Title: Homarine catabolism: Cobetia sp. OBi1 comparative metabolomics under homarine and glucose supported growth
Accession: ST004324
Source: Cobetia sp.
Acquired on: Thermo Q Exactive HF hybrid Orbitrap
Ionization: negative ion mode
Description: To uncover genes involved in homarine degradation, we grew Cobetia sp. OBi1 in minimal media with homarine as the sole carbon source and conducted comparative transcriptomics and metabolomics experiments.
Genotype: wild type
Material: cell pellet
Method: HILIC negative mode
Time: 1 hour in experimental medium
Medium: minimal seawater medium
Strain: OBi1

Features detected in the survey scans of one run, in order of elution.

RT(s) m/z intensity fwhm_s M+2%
962 61.017 1.0e5 13 -
962 93.019 3.6e4 47 -
962 196.928 3.2e4 11 -
962 227.081 3.0e4 12 -
963 122.035 1.5e5 6 -
964 76.003 7.0e4 26 -
964 358.881 4.1e4 18 -
966 276.932 4.9e4 172 -
969 209.009 1.8e5 11 -
969 66.009 1.3e5 18 -
969 165.019 9.4e4 22 -
970 118.926 6.8e4 82 -
972 258.921 6.0e4 142 -
972 61.009 4.7e4 6 -
972 94.004 4.2e4 16 -
972 174.078 3.4e4 14 -
973 74.993 1.8e5 63 -
974 76.987 8.0e4 14 -
974 61.116 7.9e4 15 -
974 61.027 4.7e4 27 -
975 298.914 5.9e4 52 -
975 142.040 3.3e4 16 -
976 212.133 4.3e4 42 -
976 61.004 3.3e4 10 -
977 114.935 2.2e5 29 -
979 61.116 9.6e4 6 -
980 122.035 2.0e5 26 -
980 198.954 6.8e4 136 -
980 320.896 4.3e4 106 -
980 158.046 4.3e4 19 -
980 191.057 3.5e4 23 -
980 178.062 3.2e4 24 -
980 147.030 3.0e4 13 -
981 107.024 1.4e5 18 -
981 221.154 3.0e4 68 -
984 336.899 6.3e4 52 -
984 61.009 3.9e4 14 -
985 96.976 2.8e5 7 -
986 98.966 1.1e5 21 -
987 200.094 3.7e4 74 -
987 238.870 3.7e4 11 -
989 114.935 2.0e5 9 -
990 134.918 4.3e4 11 -
990 111.928 3.7e4 13 -
991 61.027 4.4e4 19 -
991 127.014 3.2e4 33 -
992 157.011 7.0e4 39 -
992 61.036 5.1e4 17 -
992 211.277 3.9e4 39 -
992 61.004 3.8e4 37 -
994 61.017 9.6e4 8 -
994 227.082 3.9e4 70 -
995 137.940 2.3e5 151 -
995 115.039 9.4e4 159 -
995 157.011 5.5e4 10 -
995 191.093 4.1e4 5 -
995 75.993 3.3e4 80 -
995 227.057 3.1e4 73 -
995 135.067 3.0e4 38 -
998 122.035 1.5e5 11 -
1000 61.001 1.6e5 6 -
1000 61.009 4.2e4 12 -
1002 92.024 2.5e5 9 -
1002 225.089 3.8e4 12 -
1003 113.035 1.1e5 108 -
1004 179.057 3.9e4 20 -
1004 156.056 3.4e4 29 -
1006 61.009 3.2e4 7 -
1007 96.976 2.8e5 16 -
1008 122.035 1.6e5 5 -
1008 161.082 3.2e4 17 -
1008 151.051 3.0e4 104 -
1012 102.988 3.1e4 42 -
1012 129.018 3.0e4 40 -
1013 96.976 2.6e5 4 -
1013 328.149 3.0e4 19 -
1014 174.078 3.2e4 31 -
1015 196.976 4.8e4 13 -
1016 61.001 1.3e5 7 -
1016 294.904 3.2e4 67 -
1018 96.976 2.6e5 4 -
1018 134.894 1.4e5 7 -
1018 146.045 1.3e5 5 -
1018 141.066 5.4e4 8 -
1018 266.149 4.1e4 30 -
1018 208.934 4.0e4 14 -
1019 139.975 3.0e4 4 -
1020 122.035 1.3e5 5 -
1020 125.899 9.4e4 94 -
1020 212.131 4.3e4 34 -
1021 61.998 7.1e4 11 -
1021 93.019 3.6e4 21 -
1021 212.134 3.6e4 9 -
1022 96.976 2.8e5 6 -
1028 98.966 1.3e5 4 -
1029 96.976 2.5e5 4 -
1031 74.993 1.7e5 62 -
1033 61.017 1.0e5 8 -
1034 96.976 2.6e5 5 -
1039 98.966 8.7e4 8 -
